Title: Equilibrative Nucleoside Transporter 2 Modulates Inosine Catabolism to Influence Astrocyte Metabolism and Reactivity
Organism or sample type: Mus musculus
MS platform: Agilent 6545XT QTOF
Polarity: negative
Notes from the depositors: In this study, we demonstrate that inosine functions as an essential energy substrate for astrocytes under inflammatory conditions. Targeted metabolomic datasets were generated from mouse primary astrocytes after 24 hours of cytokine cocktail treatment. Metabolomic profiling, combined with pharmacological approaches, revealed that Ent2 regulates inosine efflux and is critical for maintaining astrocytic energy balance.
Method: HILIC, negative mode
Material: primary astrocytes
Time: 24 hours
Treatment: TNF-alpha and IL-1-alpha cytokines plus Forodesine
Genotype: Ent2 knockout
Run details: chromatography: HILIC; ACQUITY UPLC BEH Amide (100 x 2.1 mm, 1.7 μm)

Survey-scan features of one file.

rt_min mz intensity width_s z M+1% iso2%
7.96 194.9 1.3e3 227 - - -
7.97 79.0 1.4e3 2 - - -
8.04 85.0 8.2e2 15 - - -
8.09 79.0 1.4e3 2 - - -
8.11 295.0 4.8e2 134 - - -
8.12 272.9 4.2e2 52 - - -
8.14 417.1 4.7e2 59 - - -
8.14 156.9 3.8e2 23 - - -
8.16 234.0 7.0e2 10 - - -
8.17 197.0 1.2e3 34 - - -
8.17 79.0 1.2e3 6 - - -
8.22 80.9 4.2e2 13 - - -
8.27 85.0 6.5e2 67 - - -
8.30 79.0 1.2e3 2 - - -
8.30 234.0 6.3e2 5 - - -
8.33 121.0 2.3e3 198 - - -
8.35 79.0 1.4e3 5 - - -
8.37 483.7 3.9e2 5 - - -
8.42 234.0 6.8e2 6 - - -
8.51 436.1 4.1e2 33 - - -
8.54 252.0 4.2e2 10 - - -
8.62 234.0 5.6e2 6 - - -
8.63 136.9 1.6e3 285 - - -
8.64 154.9 4.9e3 241 - - -
8.67 173.0 6.4e3 239 - - -
8.69 683.3 1.1e3 18 - - -
8.70 79.0 9.8e2 3 - - -
8.70 477.7 5.3e2 31 - - -
8.71 155.9 5.7e2 224 - - -
8.72 197.0 1.4e3 29 - - -
8.76 79.0 1.1e3 4 - - -
8.76 174.0 6.3e2 134 - - -
8.80 79.0 8.5e2 5 - - -
8.81 234.0 6.1e2 4 - - -
8.86 156.9 4.5e2 88 - - -
8.87 234.0 5.1e2 8 - - -
8.94 79.0 9.9e2 3 - - -
8.96 234.0 6.4e2 7 - - -
9.00 257.0 5.0e2 199 - - -
9.01 197.0 1.1e3 4 - - -
9.03 234.0 6.2e2 7 - - -
9.11 79.0 1.1e3 2 - - -
9.14 234.0 5.7e2 2 - - -
9.18 79.0 1.0e3 10 - - -
9.21 234.0 6.4e2 6 - - -
9.26 426.1 3.8e2 9 - - -
9.31 234.0 6.0e2 8 - - -
9.31 79.0 1.1e3 14 - - -
9.44 234.0 5.8e2 3 - - -
9.52 120.0 3.9e2 6 - - -
9.54 95.0 2.2e3 334 - - -
9.56 175.0 5.3e2 18 - - -
9.61 234.0 6.3e2 6 - - -
9.70 79.0 1.0e3 4 - - -
9.73 83.0 4.0e2 6 - - -
9.77 234.0 6.0e2 6 - - -
9.81 156.9 4.6e2 61 - - -
9.83 85.0 4.7e2 96 - - -
9.84 79.0 1.0e3 4 - - -
9.85 197.0 1.3e3 70 - - -
9.89 120.0 4.3e2 13 - - -
9.92 301.0 4.0e2 16 - - -
9.95 234.0 5.2e2 3 - - -
9.98 120.0 4.3e2 15 - - -
9.99 79.0 9.0e2 7 - - -
10.00 208.0 3.9e2 11 - - -
10.02 463.1 4.0e2 14 - - -
10.05 234.0 5.8e2 5 - - -
10.09 265.1 5.4e2 192 - - -
10.10 234.0 6.1e2 3 - - -
10.15 79.0 9.2e2 8 - - -
10.16 234.0 5.6e2 6 - - -
10.16 416.1 4.7e2 8 - - -
10.20 344.0 3.9e2 12 - - -
10.24 79.0 8.1e2 4 - - -
10.25 234.0 6.3e2 4 - - -
10.28 197.0 1.2e3 4 - - -
10.29 234.0 5.5e2 5 - - -
10.30 176.9 7.3e2 233 - - -
10.32 120.0 4.2e2 6 - - -
10.35 179.0 4.1e2 11 - - -
10.36 463.1 4.1e2 26 - - -
10.40 199.0 5.1e2 233 - - -
10.42 79.0 8.1e2 7 - - -
10.43 234.0 6.7e2 9 - - -
10.43 489.4 3.8e2 8 - - -
10.46 197.0 1.3e3 19 - - -
10.50 79.0 8.3e2 17 - - -
10.50 120.0 4.4e2 7 - - -
10.55 234.0 5.9e2 6 - - -
10.56 120.0 4.4e2 5 - - -
10.61 232.9 1.5e3 217 - - -
10.63 516.6 4.2e2 16 - - -
10.64 120.0 4.4e2 4 - - -
10.68 234.0 5.7e2 13 - - -
10.69 120.0 4.5e2 5 - - -
10.71 78.0 8.2e2 201 - - -
10.76 463.1 5.0e2 17 - - -
10.78 292.9 6.1e2 141 - - -
10.83 463.0 4.0e2 2 - - -
10.85 234.0 5.5e2 6 - - -
10.87 197.0 1.3e3 68 - - -
10.87 79.0 8.3e2 14 - - -
10.91 79.0 6.7e2 3 - - -
10.92 463.1 3.9e2 6 - - -
10.94 120.0 4.6e2 18 - - -
10.94 83.0 4.2e2 23 - - -
10.95 234.0 5.9e2 8 - - -
11.01 463.1 3.9e2 5 - - -
11.05 234.0 5.9e2 5 - - -
11.12 234.0 5.7e2 7 - - -
11.13 77.0 1.0e4 338 - - -
11.14 258.9 7.2e2 161 - - -
11.15 463.0 4.8e2 9 - - -
11.15 272.9 3.9e2 16 - - -
11.15 179.0 3.8e2 3 - - -
11.17 79.0 7.2e2 6 - - -
11.19 121.0 2.0e3 62 - - -
11.20 156.9 4.1e2 33 - - -
11.22 111.0 4.5e2 32 - - -
11.23 120.0 4.9e2 12 - - -
11.24 79.0 8.8e2 21 - - -
11.25 234.0 7.0e2 5 - - -
11.31 147.0 1.1e3 202 - - -
11.31 79.0 7.1e2 7 - - -
11.31 120.0 5.5e2 4 - - -
11.32 234.0 6.8e2 4 - - -
11.32 360.9 4.1e2 23 - - -
11.34 404.1 4.3e2 36 - - -
11.36 79.0 6.6e2 4 - - -
11.36 373.1 4.3e2 23 - - -
11.37 208.0 6.7e2 51 - - -
11.37 335.9 4.4e2 27 - - -
11.37 281.5 3.9e2 29 - - -
11.39 281.1 3.9e2 6 - - -
11.39 336.9 1.6e3 28 1 25 -
11.40 147.0 1.1e3 16 - - -
11.40 469.1 5.4e2 67 - - -
11.41 436.1 8.2e2 82 - - -
11.41 251.0 4.0e2 23 - - -
11.42 234.0 7.7e2 5 - - -
11.42 396.9 4.9e2 36 - - -
11.43 489.4 5.3e2 40 - - -
11.43 550.4 4.1e2 4 - - -
11.44 463.1 6.2e2 15 - - -
11.44 483.1 4.3e2 27 - - -
11.44 120.0 6.0e2 7 - - -
11.44 301.0 5.1e2 34 - - -
11.44 260.1 4.4e2 72 - - -
11.44 466.8 3.8e2 27 - - -
11.45 468.7 4.5e2 55 - - -
11.46 259.6 1.3e3 43 - - -
11.46 434.1 4.2e2 12 - - -
11.46 237.6 3.8e2 9 - - -
11.47 79.0 5.5e2 12 - - -
11.47 469.4 4.4e2 44 - - -
11.47 66.0 3.8e2 6 - - -
11.48 483.4 1.0e3 45 - - -
11.49 234.0 8.2e2 4 - - -
11.49 483.7 1.1e3 66 - - -
11.49 189.0 6.3e2 69 - - -
11.50 120.0 6.0e2 7 - - -
11.53 617.1 4.8e2 70 - - -
11.54 347.1 4.7e2 114 - - -
11.54 233.0 4.5e2 19 - - -
11.55 344.0 4.6e2 102 - - -
11.56 463.0 4.9e2 3 - - -
11.58 435.1 3.3e3 141 - - -
11.58 303.5 6.4e2 49 - - -
11.59 164.0 1.7e3 97 - - -
11.59 489.7 4.2e2 48 - - -
11.61 252.0 8.9e2 75 - - -
11.61 426.1 7.6e2 41 - - -
11.61 120.0 7.3e2 4 - - -
11.61 516.6 4.6e2 111 - - -
11.62 608.1 4.0e2 56 - - -
11.64 484.1 8.0e2 61 - - -
11.66 467.1 4.2e2 34 - - -
11.68 147.0 1.2e3 92 - - -
11.68 120.0 5.8e2 6 - - -
11.68 477.4 4.9e2 74 - - -
11.69 463.0 5.7e2 2 - - -
11.71 416.1 4.9e2 121 - - -
11.72 462.6 4.1e2 21 - - -
11.73 463.0 7.7e2 4 - - -
11.74 79.0 4.2e2 13 - - -
11.75 478.4 4.1e2 30 - - -
11.78 463.1 6.8e2 6 - - -
11.78 372.1 3.8e2 48 - - -
11.82 484.4 4.3e2 42 - - -
11.85 120.0 4.9e2 32 - - -
11.87 517.1 3.8e2 38 - - -
11.89 463.0 6.0e2 5 - - -
11.93 477.7 9.5e2 81 - - -
11.94 478.1 7.1e2 82 - - -
11.94 463.0 5.7e2 6 - - -
11.94 417.1 6.5e2 145 - - -
11.97 478.4 4.3e2 13 - - -
11.97 467.1 3.9e2 13 - - -
11.99 463.4 4.5e2 71 - - -
12.00 146.0 1.3e4 352 - - -
12.05 463.0 5.3e2 4 - - -
12.08 489.4 3.9e2 6 - - -
12.14 85.0 4.8e2 50 - - -
12.19 463.1 5.1e2 5 - - -
12.20 100.9 5.7e3 60 - - -
12.23 83.0 1.4e3 44 - - -
12.23 463.0 4.5e2 2 - - -
12.26 463.0 4.5e2 3 - - -
12.28 98.9 2.0e4 59 - - -
12.47 463.1 4.6e2 16 - - -
12.54 190.0 5.8e3 143 - - -
12.67 66.0 9.7e2 55 - - -
13.10 234.0 1.9e3 103 - - -
13.28 69.0 4.0e2 6 - - -
13.44 121.0 4.2e2 28 - - -
13.61 69.0 3.9e2 6 - - -
14.54 157.0 3.8e2 29 - - -
15.12 131.0 3.9e2 6 - - -
15.41 69.0 3.9e2 29 - - -
